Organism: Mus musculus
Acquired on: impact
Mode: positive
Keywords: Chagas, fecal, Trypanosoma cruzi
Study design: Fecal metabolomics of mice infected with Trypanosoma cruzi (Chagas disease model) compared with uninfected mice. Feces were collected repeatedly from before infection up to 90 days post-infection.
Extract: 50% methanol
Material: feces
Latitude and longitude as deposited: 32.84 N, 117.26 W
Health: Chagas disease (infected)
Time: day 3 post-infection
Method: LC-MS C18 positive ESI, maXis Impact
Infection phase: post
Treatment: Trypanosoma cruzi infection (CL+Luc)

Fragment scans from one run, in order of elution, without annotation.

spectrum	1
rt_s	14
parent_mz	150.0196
M/Z	rel. int.
84.051	100
84.089	4
85.056	12
98.981	10
110.981	3
116.992	4
119.022	4
136.935	4
147.001	5

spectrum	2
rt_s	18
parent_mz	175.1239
M/Z	rel. int.
70.073	100
84.967	10
87.051	8
98.068	6
105.010	11
113.077	16
116.076	14
119.024	6
130.104	21
175.123	9

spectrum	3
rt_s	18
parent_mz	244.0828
M/Z	rel. int.
162.999	100
164.000	28
164.997	37
190.994	70
191.994	22
192.992	26
200.977	26
218.988	82
219.989	28
220.986	34

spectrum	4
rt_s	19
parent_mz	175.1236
M/Z	rel. int.
70.073	100
84.088	8
84.965	6
87.000	10
105.009	6
113.080	10
116.075	15
119.026	6
130.103	32
159.080	8

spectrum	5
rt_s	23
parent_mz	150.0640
M/Z	rel. int.
68.991	27
82.021	13
84.052	21
87.000	83
100.030	18
105.009	100
110.016	19
123.019	49
128.025	55
146.036	30

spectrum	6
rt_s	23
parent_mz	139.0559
M/Z	rel. int.
81.052	6
82.048	6
93.052	100
94.050	12
95.068	15
110.042	18
119.042	17
121.046	65
137.052	35
139.057	22

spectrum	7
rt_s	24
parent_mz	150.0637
M/Z	rel. int.
61.019	26
68.990	31
84.053	44
87.000	100
105.010	98
110.016	35
118.041	23
123.021	72
128.026	42
146.035	29

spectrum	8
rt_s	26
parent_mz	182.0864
M/Z	rel. int.
91.061	100
95.056	45
105.051	12
107.056	20
118.071	8
119.055	65
123.050	56
136.082	79
147.050	7
149.035	8

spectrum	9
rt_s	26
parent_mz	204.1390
M/Z	rel. int.
71.058	25
84.088	31
157.008	18
158.134	100
174.991	19
177.029	20
182.987	40
195.041	23
200.999	16
204.139	46

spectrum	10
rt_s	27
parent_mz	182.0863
M/Z	rel. int.
91.061	100
95.056	46
105.051	13
107.056	19
118.071	6
119.055	59
123.050	47
136.082	64
147.049	8
149.034	6

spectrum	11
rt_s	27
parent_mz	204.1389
M/Z	rel. int.
71.058	11
128.993	9
156.981	10
157.007	11
158.135	100
173.003	10
174.992	13
182.986	21
195.042	10
204.139	29

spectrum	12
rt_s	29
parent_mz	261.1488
M/Z	rel. int.
84.088	52
86.104	100
130.055	22
130.092	18
132.108	88
195.118	18
213.127	20
215.143	19
254.057	27
261.150	16

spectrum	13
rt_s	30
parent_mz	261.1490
M/Z	rel. int.
84.052	13
84.087	34
86.103	100
130.055	16
130.092	12
132.108	54
195.116	13
215.145	14
254.059	21
261.148	15

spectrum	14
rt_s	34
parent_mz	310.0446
M/Z	rel. int.
84.088	23
136.081	23
150.061	20
162.059	13
204.046	13
213.128	10
219.994	39
238.006	100
239.015	13
256.016	56

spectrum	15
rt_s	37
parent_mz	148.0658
M/Z	rel. int.
68.990	13
84.052	100
84.088	90
85.092	11
87.000	23
91.062	12
105.009	35
118.040	11
123.019	14
128.023	10

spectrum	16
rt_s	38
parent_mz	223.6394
M/Z	rel. int.
84.087	8
85.035	6
116.056	15
130.092	9
134.065	30
144.050	14
162.060	100
163.064	9
164.040	7
174.989	6

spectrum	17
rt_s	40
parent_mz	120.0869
M/Z	rel. int.
77.046	30
91.061	39
95.055	27
102.053	9
103.061	100
104.064	11
105.051	64
106.054	5
118.073	5
120.087	14

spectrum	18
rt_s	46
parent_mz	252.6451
M/Z	rel. int.
84.051	17
84.088	10
110.078	17
118.074	11
129.108	10
130.095	12
136.081	19
137.052	100
162.060	15
234.955	62

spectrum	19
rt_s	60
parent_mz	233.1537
M/Z	rel. int.
74.067	92
84.088	57
84.967	19
86.104	100
110.077	28
120.087	18
129.106	17
132.107	45
198.933	27
216.946	41

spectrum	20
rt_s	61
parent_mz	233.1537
M/Z	rel. int.
74.067	100
84.088	23
86.104	79
110.077	21
130.071	17
130.090	17
132.106	38
158.934	17
198.933	22
216.945	26

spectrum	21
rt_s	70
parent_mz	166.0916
M/Z	rel. int.
84.967	27
91.062	6
93.077	6
95.055	7
103.060	71
104.061	6
105.051	11
120.087	100
121.090	9
142.990	9

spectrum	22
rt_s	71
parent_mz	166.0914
M/Z	rel. int.
84.967	34
91.060	9
93.076	6
95.055	7
103.061	73
104.064	6
105.050	11
120.087	100
121.090	10
142.989	7

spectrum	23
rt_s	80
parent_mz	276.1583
M/Z	rel. int.
84.967	4
132.106	5
136.081	7
198.934	12
213.928	9
216.946	24
234.955	100
235.954	7
236.953	7
252.965	25

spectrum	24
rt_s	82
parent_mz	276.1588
M/Z	rel. int.
86.104	7
132.107	7
136.082	15
143.122	4
198.934	9
216.946	15
234.956	100
235.954	9
236.954	10
252.965	39

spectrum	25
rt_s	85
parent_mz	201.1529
M/Z	rel. int.
106.998	12
116.075	13
138.968	11
140.967	17
156.980	14
158.976	26
174.989	46
176.986	100
184.972	19
194.995	48

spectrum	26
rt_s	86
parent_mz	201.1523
M/Z	rel. int.
106.999	11
138.969	10
140.965	8
156.981	13
158.976	49
174.989	55
175.124	17
176.985	100
184.974	14
194.997	32

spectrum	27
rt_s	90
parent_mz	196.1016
M/Z	rel. int.
91.061	18
107.056	21
119.055	11
135.049	19
136.080	23
137.067	12
138.968	14
156.981	28
174.988	100
176.984	8

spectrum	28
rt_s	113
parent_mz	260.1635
M/Z	rel. int.
84.050	14
86.103	24
132.108	35
143.124	26
212.924	19
216.943	10
230.934	21
234.956	100
248.944	25
252.964	28

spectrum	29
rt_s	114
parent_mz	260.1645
M/Z	rel. int.
86.103	38
132.106	31
143.123	22
216.946	18
230.935	21
234.956	100
235.956	15
236.953	19
248.942	19
252.965	25

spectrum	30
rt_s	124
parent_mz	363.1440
M/Z	rel. int.
86.043	16
113.078	8
150.060	6
232.112	8
260.108	39
261.109	8
278.118	49
304.096	100
305.101	17
337.209	7

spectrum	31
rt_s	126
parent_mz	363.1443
M/Z	rel. int.
86.041	15
150.061	7
231.081	6
260.106	30
261.109	7
276.104	6
278.118	57
304.096	100
305.101	19
337.208	5

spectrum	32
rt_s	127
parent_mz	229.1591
M/Z	rel. int.
69.079	7
70.073	29
86.103	66
110.077	6
116.077	100
117.078	5
138.969	4
187.026	4
200.949	6
204.948	5

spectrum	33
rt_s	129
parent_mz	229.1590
M/Z	rel. int.
69.079	5
70.074	34
84.089	5
86.104	53
116.077	100
170.971	4
174.988	8
184.977	5
200.954	11
212.929	4

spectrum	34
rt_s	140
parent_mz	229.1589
M/Z	rel. int.
69.079	6
70.074	26
71.077	3
72.089	19
84.090	4
86.104	63
110.077	4
116.077	100
117.080	4
130.092	4

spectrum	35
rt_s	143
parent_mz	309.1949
M/Z	rel. int.
84.088	9
110.078	8
137.113	100
138.116	9
220.185	11
221.169	43
262.197	10
264.211	67
265.213	11
266.190	32

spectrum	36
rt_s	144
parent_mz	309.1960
M/Z	rel. int.
86.104	7
110.077	10
137.113	100
138.116	10
220.186	8
221.169	45
262.195	16
264.211	61
265.213	12
266.190	28

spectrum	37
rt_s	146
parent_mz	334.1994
M/Z	rel. int.
84.051	17
86.103	22
102.062	43
120.087	15
130.092	100
132.108	29
157.102	19
173.097	34
175.113	32
197.133	16

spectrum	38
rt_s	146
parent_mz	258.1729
M/Z	rel. int.
84.052	31
86.103	59
110.077	22
138.098	52
158.096	34
175.124	60
182.134	27
183.117	80
234.956	100
252.964	24

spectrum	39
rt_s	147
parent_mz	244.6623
M/Z	rel. int.
72.088	38
84.051	43
84.088	100
86.104	60
102.061	24
129.108	28
130.092	78
147.119	26
156.085	23
182.069	46

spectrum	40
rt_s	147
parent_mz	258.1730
M/Z	rel. int.
84.051	47
86.104	90
116.076	33
138.097	46
155.124	38
158.097	38
175.124	62
182.135	37
183.118	100
234.955	61

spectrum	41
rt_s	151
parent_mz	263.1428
M/Z	rel. int.
107.057	19
120.086	31
130.091	14
136.079	13
142.072	35
170.065	100
188.077	36
230.040	14
234.955	18
252.962	13

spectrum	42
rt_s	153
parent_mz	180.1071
M/Z	rel. int.
93.077	5
97.977	3
103.060	47
104.060	5
120.087	100
121.069	7
121.090	5
156.980	3
174.988	11
176.986	7

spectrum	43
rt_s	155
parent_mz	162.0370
M/Z	rel. int.
89.046	42
106.072	8
107.055	10
116.055	100
117.061	16
133.058	10
134.065	36
144.050	72
145.057	12
146.065	7

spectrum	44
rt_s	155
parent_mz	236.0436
M/Z	rel. int.
116.055	9
133.059	9
134.066	14
144.050	20
161.052	12
162.061	100
163.063	7
210.048	15
220.033	9
228.059	9

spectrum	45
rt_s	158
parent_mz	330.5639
M/Z	rel. int.
162.060	100
163.063	9
210.048	8
220.032	9
228.059	7
238.043	15
254.038	9
256.053	16
264.021	15
282.032	41

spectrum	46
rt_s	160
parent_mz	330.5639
M/Z	rel. int.
162.060	100
163.064	9
210.048	8
220.033	10
228.059	6
238.043	14
254.037	7
256.053	14
264.022	15
282.032	36

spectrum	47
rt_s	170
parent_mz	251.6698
M/Z	rel. int.
84.052	22
84.088	56
86.103	100
110.077	22
120.086	21
130.091	46
147.119	27
234.957	53
249.164	72
250.165	32

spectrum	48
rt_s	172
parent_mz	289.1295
M/Z	rel. int.
84.087	17
86.103	35
110.078	28
120.087	21
147.117	19
159.097	15
217.109	100
238.044	19
256.053	15
289.127	52

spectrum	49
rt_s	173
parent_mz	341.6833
M/Z	rel. int.
86.103	35
110.077	100
120.087	8
129.108	9
136.082	10
162.061	13
253.098	8
267.109	10
306.124	13
324.134	16

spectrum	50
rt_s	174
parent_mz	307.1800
M/Z	rel. int.
70.073	100
84.088	32
86.104	72
110.077	64
112.093	92
137.067	42
170.100	31
203.038	40
221.048	40
264.211	47

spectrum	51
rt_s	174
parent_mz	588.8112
M/Z	rel. int.
72.089	17
86.104	21
136.081	15
147.082	18
183.120	16
201.128	99
215.144	26
229.123	100
243.138	14
248.165	31

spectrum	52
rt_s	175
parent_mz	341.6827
M/Z	rel. int.
86.104	28
110.078	100
166.056	13
207.090	8
221.110	9
252.111	9
267.114	13
297.148	8
306.123	9
324.131	9

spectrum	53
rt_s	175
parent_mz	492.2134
M/Z	rel. int.
86.103	38
157.068	15
184.076	40
185.062	27
201.128	32
202.087	65
230.082	100
231.086	15
263.145	14
343.164	16

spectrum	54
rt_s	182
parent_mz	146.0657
M/Z	rel. int.
91.061	19
105.052	10
117.064	11
118.071	7
128.055	100
129.055	38
130.050	6
130.069	8
132.051	10
146.066	41

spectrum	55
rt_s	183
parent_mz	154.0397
M/Z	rel. int.
102.049	8
104.056	13
128.056	51
129.063	100
130.071	23
132.051	27
133.057	8
144.051	7
145.059	12
146.065	39

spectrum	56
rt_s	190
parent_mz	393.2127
M/Z	rel. int.
86.103	13
120.087	5
129.109	4
136.080	11
185.169	7
216.093	16
240.090	6
279.138	9
300.112	8
393.212	100

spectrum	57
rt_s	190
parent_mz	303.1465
M/Z	rel. int.
120.087	8
130.072	11
132.086	41
144.086	10
159.098	100
160.100	17
170.065	17
186.107	9
231.124	49
303.146	33

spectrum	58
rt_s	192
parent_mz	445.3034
M/Z	rel. int.
70.074	13
86.104	100
110.077	16
120.086	28
136.082	21
185.170	92
213.164	45
215.143	23
229.158	14
233.154	27

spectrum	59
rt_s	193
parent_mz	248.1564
M/Z	rel. int.
84.088	16
107.056	17
112.118	20
113.077	14
155.123	52
210.072	14
223.031	12
225.096	100
226.098	12
241.042	11

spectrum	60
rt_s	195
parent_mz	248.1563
M/Z	rel. int.
84.088	16
91.061	11
107.056	13
112.118	21
120.062	11
155.124	61
210.071	16
223.033	15
225.095	100
226.099	16
